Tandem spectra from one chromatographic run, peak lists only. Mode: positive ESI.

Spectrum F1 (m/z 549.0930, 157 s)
m/z 205.103: 3; 301.989: 4; 319.990: 3; 322.673: 3; 410.985: 7; 421.015: 6; 436.126: 3; 437.002: 10; 438.036: 54; 439.023: 100; 439.991: 25; 440.956: 5; 451.029: 4; 452.075: 4; 491.109: 3; 501.962: 4; 503.056: 4; 504.997: 5; 505.996: 10; 513.031: 4; 520.007: 6; 521.006: 21; 521.970: 6; 522.989: 4; 529.973: 6; 530.986: 34; 531.996: 23; 532.948: 4.

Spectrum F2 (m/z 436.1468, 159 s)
m/z 157.205: 4; 206.982: 5; 226.865: 4; 258.039: 5; 267.021: 4; 268.128: 4; 275.032: 6; 281.070: 4; 300.004: 5; 300.819: 3; 301.960: 7; 303.957: 3; 307.881: 5; 319.969: 23; 321.023: 6; 321.921: 6; 325.048: 100; 326.053: 46; 326.950: 8; 348.740: 4; 376.001: 6; 377.024: 11; 378.023: 44; 379.087: 11; 379.832: 5; 391.943: 4; 404.003: 4; 419.231: 5.

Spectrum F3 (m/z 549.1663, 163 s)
m/z 261.948: 4; 348.023: 4; 410.127: 3; 410.980: 6; 412.991: 6; 438.041: 62; 439.025: 100; 440.038: 31; 441.054: 8; 441.975: 3; 451.014: 3; 452.073: 3; 474.367: 3; 474.569: 3; 477.029: 4; 487.978: 4; 502.997: 10; 505.008: 9; 505.972: 5; 506.950: 3; 520.003: 11; 521.007: 23; 521.977: 7; 522.996: 5; 530.018: 18; 531.006: 39; 532.004: 20; 532.937: 9.

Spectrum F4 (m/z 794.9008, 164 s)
m/z 451.058: 1; 478.995: 2; 486.951: 1; 502.089: 4; 504.961: 3; 518.984: 2; 520.023: 6; 530.015: 13; 531.023: 2; 546.059: 8; 547.069: 3; 547.988: 100; 548.615: 1; 548.982: 15; 566.696: 2; 567.088: 2; 567.589: 2; 568.219: 3; 568.540: 1; 568.778: 2; 569.290: 3; 569.651: 2; 569.965: 2; 570.405: 2; 571.938: 2; 632.238: 2; 632.589: 3; 632.909: 3.

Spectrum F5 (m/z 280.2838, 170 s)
m/z 135.122: 8; 159.089: 23; 160.121: 8; 161.059: 25; 162.069: 8; 163.105: 18; 169.076: 7; 176.125: 13; 177.086: 35; 178.086: 21; 179.062: 28; 180.060: 17; 186.119: 15; 187.093: 51; 188.079: 11; 191.044: 10; 202.062: 36; 203.069: 10; 204.075: 10; 205.058: 53; 206.078: 9; 208.097: 100; 209.090: 12; 220.075: 15; 231.021: 11; 248.041: 24; 249.056: 12; 262.075: 12.

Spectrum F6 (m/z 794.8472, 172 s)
m/z 461.947: 3; 477.053: 3; 487.005: 6; 501.988: 4; 509.209: 2; 519.962: 7; 529.994: 19; 539.014: 3; 546.055: 7; 547.543: 2; 547.955: 100; 548.523: 2; 548.991: 22; 550.434: 2; 566.338: 2; 567.594: 2; 567.899: 4; 568.259: 6; 569.307: 3; 571.697: 3; 571.911: 3; 572.152: 3; 572.789: 3; 573.522: 3; 574.092: 5; 632.583: 3; 632.859: 2; 732.899: 4.

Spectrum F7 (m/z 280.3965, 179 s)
m/z 133.078: 14; 141.045: 6; 148.157: 9; 150.135: 6; 153.103: 10; 158.097: 7; 159.035: 7; 161.075: 26; 176.060: 13; 177.022: 16; 178.060: 10; 179.090: 11; 180.068: 70; 181.087: 8; 187.031: 20; 202.079: 14; 205.031: 19; 206.965: 7; 208.039: 100; 209.121: 16; 218.930: 11; 220.023: 12; 231.148: 7; 234.005: 7; 234.926: 6; 248.036: 8; 262.071: 7; 263.227: 6.

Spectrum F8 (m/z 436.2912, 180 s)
m/z 246.996: 16; 253.897: 18; 274.994: 21; 304.041: 18; 306.022: 18; 319.898: 28; 325.016: 100; 326.025: 18; 340.084: 20; 363.118: 31; 373.053: 25; 375.899: 19; 377.892: 21; 378.651: 19; 387.904: 20; 391.143: 41; 391.963: 21; 396.834: 20; 406.489: 25; 409.044: 19; 409.925: 20; 414.346: 21; 417.054: 52; 418.079: 21; 420.049: 18; 427.088: 36; 429.085: 35; 434.742: 27.

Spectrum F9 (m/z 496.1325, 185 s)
m/z 241.116: 7; 323.849: 7; 328.178: 6; 333.182: 6; 334.140: 100; 335.192: 38; 336.063: 39; 381.105: 7; 421.995: 14; 427.200: 6; 432.080: 7; 435.001: 8; 436.054: 65; 436.955: 29; 438.117: 12; 459.011: 9; 462.868: 6; 463.945: 16; 467.030: 20; 469.106: 9; 470.087: 8; 473.202: 6; 474.213: 6; 475.524: 6; 476.927: 6; 478.100: 7; 478.963: 10; 486.897: 8.

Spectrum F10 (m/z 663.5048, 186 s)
m/z 334.144: 6; 381.209: 5; 473.428: 6; 495.231: 19; 496.174: 8; 551.193: 40; 551.546: 8; 552.320: 14; 553.313: 6; 573.081: 6; 584.966: 5; 602.759: 6; 607.271: 100; 608.304: 43; 609.280: 6; 614.240: 5; 616.924: 11; 617.649: 6; 618.589: 10; 629.523: 10; 629.980: 5; 630.774: 6; 631.397: 5; 640.027: 5; 643.751: 6; 644.974: 5; 646.185: 7; 646.789: 4.

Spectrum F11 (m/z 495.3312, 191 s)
m/z 325.048: 2; 334.117: 5; 335.122: 3; 419.046: 1; 420.016: 1; 434.040: 2; 435.086: 13; 436.028: 100; 437.016: 23; 438.040: 6; 440.010: 2; 450.852: 1; 464.040: 13; 465.027: 3; 466.052: 3; 467.053: 17; 468.072: 6; 477.076: 2.

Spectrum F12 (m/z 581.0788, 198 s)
m/z 199.011: 2; 211.054: 1; 213.060: 2; 227.060: 1; 254.059: 10; 262.952: 1; 269.968: 3; 271.088: 10; 272.060: 30; 273.045: 3; 299.366: 2; 302.039: 100; 303.049: 15; 335.144: 2; 378.116: 2; 450.397: 2; 452.008: 1; 461.950: 2; 464.741: 1; 478.093: 1; 480.866: 1; 491.945: 1; 513.116: 1; 521.116: 1; 532.740: 1; 546.928: 2; 549.788: 1; 562.893: 1.

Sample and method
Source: Fungi
MS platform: amaZon X
Preparation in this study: Crude extracts of fungal strains in pure culture analysed by UPLC-ESI-MS/MS on an amaZon X ion trap.
Method: UPLC-ESI-MS/MS, amaZon X
Material: crude extract of pure fungal culture
Setting: root endosphere isolate
Data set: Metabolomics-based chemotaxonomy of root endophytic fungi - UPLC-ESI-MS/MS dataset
